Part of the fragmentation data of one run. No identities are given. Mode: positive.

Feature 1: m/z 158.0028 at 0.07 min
78.997 / 0.07
97.008 / 0.44
106.992 / 0.28
125.002 / 1.00
148.018 / 0.03

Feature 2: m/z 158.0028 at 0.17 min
78.997 / 0.06
97.008 / 0.47
106.992 / 0.29
125.002 / 1.00
148.019 / 0.03

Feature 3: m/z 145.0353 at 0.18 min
93.037 / 0.04
97.008 / 0.10
99.044 / 0.07
121.966 / 0.17
122.019 / 1.00
145.036 / 0.04

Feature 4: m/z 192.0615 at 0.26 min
68.982 / 0.06
82.014 / 0.07
86.993 / 0.10
100.024 / 0.19
105.003 / 0.08
110.008 / 0.11
118.035 / 0.06
128.019 / 1.00
146.030 / 0.22
151.035 / 0.04

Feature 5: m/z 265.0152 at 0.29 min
80.948 / 0.06
82.945 / 0.03
134.999 / 0.04
162.994 / 0.06
190.988 / 0.22
200.973 / 0.09
214.073 / 0.11
218.984 / 1.00
224.059 / 0.03
231.083 / 0.03
232.084 / 0.25
233.103 / 0.04
241.066 / 0.04
241.999 / 0.05
242.068 / 0.31
260.079 / 0.22

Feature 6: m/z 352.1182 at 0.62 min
56.965 / 0.03
84.960 / 0.92
102.970 / 0.20
120.981 / 0.09
125.986 / 0.04
143.997 / 0.04
214.076 / 0.05
265.086 / 0.10
283.096 / 0.14
285.090 / 0.05
301.108 / 0.67
311.093 / 0.14
319.118 / 0.32
329.103 / 1.00
347.113 / 0.48
352.121 / 0.07

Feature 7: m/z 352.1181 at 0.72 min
84.960 / 0.84
102.970 / 0.19
120.981 / 0.07
125.986 / 0.04
143.997 / 0.03
214.075 / 0.05
265.085 / 0.06
283.097 / 0.12
285.089 / 0.07
301.107 / 0.64
311.095 / 0.15
319.118 / 0.32
329.103 / 1.00
347.113 / 0.46
352.120 / 0.07

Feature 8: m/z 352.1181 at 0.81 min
56.965 / 0.04
84.960 / 1.00
102.970 / 0.25
120.981 / 0.08
125.986 / 0.05
214.075 / 0.04
265.086 / 0.07
267.079 / 0.06
281.057 / 0.03
283.098 / 0.11
285.090 / 0.16
301.107 / 0.74
311.095 / 0.15
319.118 / 0.32
329.104 / 0.98
334.056 / 0.04
347.113 / 0.49
352.122 / 0.08

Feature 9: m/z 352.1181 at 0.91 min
56.965 / 0.04
84.960 / 0.97
102.970 / 0.22
120.981 / 0.10
125.986 / 0.06
143.996 / 0.05
214.075 / 0.05
265.086 / 0.08
267.079 / 0.07
283.098 / 0.15
285.090 / 0.15
301.107 / 0.79
311.096 / 0.16
319.118 / 0.32
329.104 / 1.00
347.113 / 0.55
352.120 / 0.07

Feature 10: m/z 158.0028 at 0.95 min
70.065 / 0.04
78.997 / 0.06
97.008 / 0.46
98.060 / 0.12
106.992 / 0.28
125.002 / 1.00

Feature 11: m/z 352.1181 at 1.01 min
56.965 / 0.03
84.960 / 0.98
102.970 / 0.20
120.981 / 0.08
125.986 / 0.06
214.076 / 0.04
265.085 / 0.08
267.079 / 0.04
283.097 / 0.13
285.089 / 0.08
301.107 / 0.67
311.094 / 0.16
319.118 / 0.34
329.104 / 1.00
347.113 / 0.48
352.120 / 0.05

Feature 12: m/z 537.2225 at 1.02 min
84.960 / 0.30
102.970 / 0.06
125.986 / 0.04
143.997 / 0.04
214.075 / 0.04
265.086 / 0.09
283.097 / 0.14
301.107 / 0.68
311.092 / 0.22
319.118 / 0.22
329.103 / 1.00
347.113 / 0.28
352.118 / 0.07

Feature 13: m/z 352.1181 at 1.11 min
84.960 / 0.51
102.970 / 0.12
120.980 / 0.05
125.986 / 0.07
143.997 / 0.07
214.075 / 0.07
265.086 / 0.12
267.078 / 0.08
283.098 / 0.19
285.090 / 0.16
301.108 / 1.00
311.065 / 0.05
311.096 / 0.16
319.118 / 0.27
324.125 / 0.04
329.106 / 0.86
347.113 / 0.26
352.122 / 0.05

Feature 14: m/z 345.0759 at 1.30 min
56.965 / 0.04
84.960 / 0.06
230.049 / 0.04
299.071 / 0.12
317.083 / 0.93
335.091 / 1.00
345.076 / 0.16

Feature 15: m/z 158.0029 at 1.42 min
78.997 / 0.07
97.008 / 0.45
98.060 / 0.03
106.992 / 0.29
125.002 / 1.00
148.018 / 0.04

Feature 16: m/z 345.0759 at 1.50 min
56.965 / 0.03
84.960 / 0.10
170.013 / 0.04
299.070 / 0.11
317.083 / 1.00
335.092 / 0.83
340.099 / 0.05
345.076 / 0.11

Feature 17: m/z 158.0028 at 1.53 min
78.997 / 0.06
97.008 / 0.45
98.060 / 0.04
106.992 / 0.29
125.002 / 1.00
148.018 / 0.04

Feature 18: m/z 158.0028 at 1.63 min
78.997 / 0.08
97.008 / 0.51
106.992 / 0.29
125.002 / 1.00
148.018 / 0.03

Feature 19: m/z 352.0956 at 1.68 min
141.995 / 0.07
187.017 / 0.06
193.134 / 0.06
195.022 / 0.06
211.016 / 0.07
224.996 / 0.06
227.012 / 0.09
229.027 / 0.11
243.006 / 0.05
245.022 / 0.11
267.079 / 0.33
281.058 / 0.18
283.073 / 0.15
285.090 / 0.79
301.084 / 0.11
311.069 / 0.45
329.080 / 1.00
352.096 / 0.06

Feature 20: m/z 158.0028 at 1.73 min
78.997 / 0.07
97.008 / 0.47
98.060 / 0.03
106.992 / 0.28
125.002 / 1.00
148.019 / 0.04

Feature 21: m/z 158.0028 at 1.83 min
78.997 / 0.07
97.008 / 0.47
106.992 / 0.29
125.002 / 1.00
148.019 / 0.04

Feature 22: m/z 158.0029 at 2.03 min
78.997 / 0.06
97.008 / 0.47
106.992 / 0.29
125.002 / 1.00
148.019 / 0.04

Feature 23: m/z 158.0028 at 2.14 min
78.997 / 0.07
97.008 / 0.45
106.992 / 0.28
125.002 / 1.00
130.065 / 0.04
148.019 / 0.04

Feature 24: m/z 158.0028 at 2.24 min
78.997 / 0.07
97.008 / 0.47
106.992 / 0.29
125.002 / 1.00
130.065 / 0.04
148.018 / 0.04

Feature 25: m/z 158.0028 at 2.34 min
78.997 / 0.06
97.008 / 0.43
106.992 / 0.29
125.002 / 1.00
148.018 / 0.04

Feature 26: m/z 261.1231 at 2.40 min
68.050 / 0.11
70.065 / 0.05
86.060 / 0.34
114.055 / 0.19
120.081 / 1.00
136.076 / 0.03
170.068 / 0.08
187.123 / 0.04
215.118 / 0.07
233.129 / 0.06

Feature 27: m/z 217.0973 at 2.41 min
70.065 / 0.07
72.044 / 0.27
91.054 / 0.06
97.065 / 0.08
100.039 / 1.00
111.044 / 0.05
118.065 / 0.43
120.081 / 0.05
125.060 / 0.14
129.070 / 0.13
130.065 / 0.25
139.075 / 0.12
153.055 / 0.08
157.076 / 0.35
158.060 / 0.21
167.070 / 0.12
172.112 / 0.10
175.086 / 0.57

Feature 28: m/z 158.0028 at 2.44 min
78.997 / 0.07
97.008 / 0.46
106.992 / 0.29
125.002 / 1.00
148.019 / 0.04

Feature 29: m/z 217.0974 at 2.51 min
70.065 / 0.08
72.044 / 0.31
91.054 / 0.04
97.065 / 0.04
100.039 / 1.00
111.044 / 0.04
118.065 / 0.41
120.080 / 0.04
125.060 / 0.09
129.070 / 0.08
130.065 / 0.31
153.055 / 0.05
157.076 / 0.38
158.060 / 0.23
171.092 / 0.06
172.112 / 0.09
175.087 / 0.58
199.086 / 0.05

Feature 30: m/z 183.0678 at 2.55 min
56.942 / 0.11
56.965 / 0.05
72.937 / 0.31
90.948 / 0.17
91.054 / 0.04
95.086 / 0.06
98.984 / 0.06
108.958 / 0.04
109.065 / 0.05
113.964 / 1.00
123.080 / 0.12
131.974 / 0.59
137.096 / 0.04
138.057 / 0.08
141.959 / 0.23
159.969 / 0.38
160.052 / 0.27
169.057 / 0.18

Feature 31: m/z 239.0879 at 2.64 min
89.060 / 1.00
133.086 / 0.30

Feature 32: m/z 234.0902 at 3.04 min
160.059 / 0.09
187.050 / 0.15
188.054 / 0.70
205.061 / 0.20
206.064 / 1.00
216.085 / 0.20

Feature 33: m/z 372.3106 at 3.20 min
58.065 / 0.04
95.085 / 0.04
100.075 / 0.11
112.075 / 0.25
119.085 / 0.04
145.101 / 0.04
159.116 / 0.06
197.176 / 0.07
199.147 / 0.06
209.132 / 0.11
213.163 / 0.07
227.143 / 0.10
227.178 / 0.04
255.182 / 0.06
319.241 / 0.15
337.252 / 0.28
354.302 / 1.00
372.311 / 0.26

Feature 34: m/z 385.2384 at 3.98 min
81.070 / 0.02
82.002 / 0.02
86.987 / 0.02
95.010 / 0.02
95.086 / 0.02
137.094 / 0.02
223.131 / 0.08
237.146 / 0.13
251.162 / 0.04
263.235 / 0.03
321.241 / 0.48
385.239 / 1.00

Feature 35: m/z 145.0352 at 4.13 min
62.929 / 0.20
97.008 / 0.11
99.044 / 0.03
103.956 / 0.05
121.966 / 0.80
122.019 / 1.00
140.030 / 0.06
145.035 / 0.15

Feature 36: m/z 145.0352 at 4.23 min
62.929 / 0.27
78.997 / 0.03
97.008 / 0.12
99.044 / 0.04
103.956 / 0.06
121.966 / 1.00
122.019 / 0.99
140.030 / 0.07
145.035 / 0.16

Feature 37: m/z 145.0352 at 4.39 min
62.929 / 0.24
97.008 / 0.11
103.956 / 0.06
121.966 / 0.91
122.019 / 1.00
140.030 / 0.05
145.035 / 0.16

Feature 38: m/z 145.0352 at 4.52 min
62.929 / 0.20
97.008 / 0.10
99.044 / 0.04
103.956 / 0.05
121.966 / 0.85
122.019 / 1.00
140.030 / 0.04
145.035 / 0.19

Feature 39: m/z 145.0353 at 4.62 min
62.929 / 0.23
69.067 / 0.03
97.008 / 0.11
99.044 / 0.03
103.956 / 0.05
104.009 / 0.03
121.966 / 0.93
122.019 / 1.00
140.030 / 0.05
145.036 / 0.18

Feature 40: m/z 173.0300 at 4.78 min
90.903 / 0.12
99.003 / 0.19
122.019 / 0.71
131.930 / 0.06
132.003 / 0.17
145.035 / 0.09
149.941 / 0.25
150.014 / 1.00
173.030 / 0.18

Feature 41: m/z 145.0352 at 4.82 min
62.929 / 0.15
97.008 / 0.08
99.044 / 0.03
103.956 / 0.05
121.966 / 0.84
122.019 / 1.00
140.030 / 0.06
145.035 / 0.16

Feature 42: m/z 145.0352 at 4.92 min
62.929 / 0.19
78.997 / 0.04
97.008 / 0.10
103.956 / 0.06
121.966 / 0.80
122.019 / 1.00
140.030 / 0.06
145.035 / 0.17

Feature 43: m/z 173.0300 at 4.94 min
90.903 / 0.12
99.003 / 0.18
122.019 / 0.68
131.930 / 0.06
132.003 / 0.19
145.035 / 0.08
149.940 / 0.24
150.014 / 1.00
173.030 / 0.17

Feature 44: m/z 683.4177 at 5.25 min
72.937 / 0.05
90.948 / 0.04
243.067 / 0.04
351.161 / 0.06
369.172 / 0.62
387.182 / 1.00
410.198 / 0.29

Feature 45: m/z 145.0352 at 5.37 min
62.929 / 0.24
97.008 / 0.11
103.956 / 0.06
121.966 / 1.00
122.019 / 0.99
140.030 / 0.06
145.035 / 0.19

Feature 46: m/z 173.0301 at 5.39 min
90.903 / 0.15
99.003 / 0.19
122.019 / 0.71
131.930 / 0.07
132.003 / 0.16
145.035 / 0.09
149.941 / 0.29
150.014 / 1.00
167.951 / 0.03
173.030 / 0.20

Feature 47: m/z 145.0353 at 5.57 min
62.929 / 0.22
97.008 / 0.08
103.956 / 0.05
121.966 / 0.99
122.019 / 1.00
140.030 / 0.06
145.035 / 0.16

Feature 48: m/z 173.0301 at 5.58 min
90.903 / 0.14
99.003 / 0.20
122.019 / 0.74
131.930 / 0.07
132.003 / 0.17
145.035 / 0.09
149.941 / 0.26
150.014 / 1.00
173.030 / 0.18

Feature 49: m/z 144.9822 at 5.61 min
62.929 / 0.25
97.008 / 0.09
103.956 / 0.06
121.966 / 0.96
122.019 / 1.00
140.030 / 0.05
144.982 / 0.21

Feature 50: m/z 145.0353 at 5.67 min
62.929 / 0.21
97.008 / 0.09
103.956 / 0.06
121.966 / 1.00
122.019 / 0.78
140.030 / 0.04
145.036 / 0.14

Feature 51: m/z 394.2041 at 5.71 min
55.935 / 0.03
67.054 / 0.05
72.937 / 0.05
81.070 / 0.03
84.960 / 0.09
90.948 / 0.05
281.098 / 0.03
283.114 / 0.04
331.135 / 0.08
333.152 / 0.14
335.165 / 1.00
351.163 / 0.04
353.177 / 0.67
376.193 / 0.32

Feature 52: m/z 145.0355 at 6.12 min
62.929 / 0.27
97.008 / 0.07
103.956 / 0.09
121.966 / 1.00
122.019 / 0.69
140.030 / 0.05
145.035 / 0.13

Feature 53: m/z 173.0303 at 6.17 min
90.903 / 0.16
99.003 / 0.20
122.019 / 0.75
131.086 / 0.03
131.930 / 0.08
132.004 / 0.16
145.035 / 0.11
149.941 / 0.30
150.014 / 1.00
173.030 / 0.22

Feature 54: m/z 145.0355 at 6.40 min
62.929 / 0.26
97.008 / 0.06
103.956 / 0.06
121.966 / 1.00
122.019 / 0.54
140.030 / 0.05
145.036 / 0.10

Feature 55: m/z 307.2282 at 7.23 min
55.018 / 0.25
55.055 / 0.26
67.055 / 0.76
69.070 / 0.60
81.070 / 1.00
83.086 / 0.24
93.070 / 0.31
95.086 / 0.98
107.086 / 0.21
109.065 / 0.53
109.102 / 0.43
121.102 / 0.23
123.117 / 0.17
135.117 / 0.20
139.112 / 0.19
165.128 / 0.26
251.165 / 0.23
307.229 / 0.74

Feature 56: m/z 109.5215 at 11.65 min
69.045 / 0.12
77.999 / 0.05
86.006 / 0.07
87.004 / 1.00
93.045 / 0.04
96.009 / 0.20
98.014 / 0.04

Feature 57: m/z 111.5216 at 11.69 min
88.004 / 0.92
89.002 / 0.31
97.010 / 1.00
98.007 / 0.36
106.015 / 0.13
107.013 / 0.04

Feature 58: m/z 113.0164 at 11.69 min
56.939 / 0.04
72.937 / 0.07
89.002 / 0.34
90.001 / 0.76
98.007 / 0.38
99.006 / 1.00
101.011 / 0.23
107.012 / 0.07
108.011 / 0.11
113.017 / 0.11

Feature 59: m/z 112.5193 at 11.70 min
79.997 / 0.06
89.002 / 0.95
90.001 / 0.11
98.007 / 1.00
99.006 / 0.18
101.074 / 0.04
107.012 / 0.13

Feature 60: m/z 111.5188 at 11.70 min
51.071 / 0.06
88.004 / 1.00
89.002 / 0.31
89.007 / 0.05
97.010 / 0.98
98.002 / 0.05
98.007 / 0.29
106.015 / 0.17

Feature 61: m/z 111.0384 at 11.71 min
78.999 / 0.06
88.004 / 0.88
89.002 / 0.06
97.010 / 1.00
106.015 / 0.13

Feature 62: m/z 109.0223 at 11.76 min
72.937 / 0.03
77.999 / 0.06
86.006 / 0.36
87.004 / 1.00
95.012 / 0.08
96.009 / 0.22
98.014 / 0.09

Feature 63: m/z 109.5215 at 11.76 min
77.999 / 0.05
86.007 / 0.05
87.004 / 1.00
96.009 / 0.22

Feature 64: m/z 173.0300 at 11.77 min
90.903 / 0.33
99.003 / 0.18
122.019 / 0.70
131.930 / 0.23
132.004 / 0.18
145.035 / 0.08
149.941 / 0.56
150.014 / 1.00
167.951 / 0.04
173.030 / 0.18

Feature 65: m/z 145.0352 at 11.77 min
62.929 / 0.26
103.955 / 0.06
121.966 / 1.00
122.019 / 0.36
145.035 / 0.05

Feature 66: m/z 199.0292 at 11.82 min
74.096 / 0.12
78.997 / 0.08
97.008 / 0.27
100.076 / 0.04
106.992 / 0.38
125.002 / 1.00
130.008 / 0.07
148.019 / 0.13
158.003 / 0.47
176.013 / 0.32

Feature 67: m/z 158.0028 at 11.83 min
78.997 / 0.08
97.008 / 0.49
106.992 / 0.29
120.024 / 0.07
125.002 / 1.00
126.044 / 0.03
130.008 / 0.08
148.019 / 0.16

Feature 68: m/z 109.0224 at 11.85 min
72.937 / 0.03
77.999 / 0.06
86.006 / 0.37
87.004 / 1.00
95.012 / 0.07
96.009 / 0.21

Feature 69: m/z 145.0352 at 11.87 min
62.929 / 0.23
78.997 / 0.03
97.008 / 0.09
103.956 / 0.06
121.966 / 0.88
122.019 / 1.00
140.030 / 0.08
145.035 / 0.11

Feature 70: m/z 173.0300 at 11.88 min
90.903 / 0.56
99.003 / 0.13
108.914 / 0.05
122.019 / 0.50
131.930 / 0.40
132.004 / 0.12
145.035 / 0.04
149.941 / 1.00
150.014 / 0.70
167.951 / 0.08
173.030 / 0.09

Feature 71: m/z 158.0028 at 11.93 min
78.997 / 0.10
97.008 / 0.46
106.992 / 0.30
120.024 / 0.04
125.003 / 1.00
130.008 / 0.06
148.019 / 0.10

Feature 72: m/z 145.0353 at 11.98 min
62.929 / 0.14
78.997 / 0.03
97.008 / 0.09
103.955 / 0.05
121.966 / 0.61
122.019 / 1.00
140.030 / 0.05
145.036 / 0.10

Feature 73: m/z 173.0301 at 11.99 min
90.903 / 0.52
99.003 / 0.07
108.914 / 0.05
122.019 / 0.31
131.930 / 0.36
132.004 / 0.09
149.941 / 1.00
150.014 / 0.42
167.951 / 0.08
173.030 / 0.04

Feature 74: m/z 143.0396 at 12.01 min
69.094 / 0.05
69.097 / 0.11
72.937 / 0.06
78.997 / 0.07
84.960 / 0.05
97.008 / 0.20
113.963 / 0.05
119.968 / 0.07
120.024 / 1.00
125.023 / 0.19
138.034 / 0.50

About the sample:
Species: Labrenzia alba
Mass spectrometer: Q Exactive Plus
Preparation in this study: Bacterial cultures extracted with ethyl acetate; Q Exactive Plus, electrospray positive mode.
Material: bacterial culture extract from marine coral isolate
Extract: ethyl acetate
Method: Q Exactive Plus, positive ESI
Study: 18 Bacterial Strains 03092020
Tags: marine, bacteria
Accession: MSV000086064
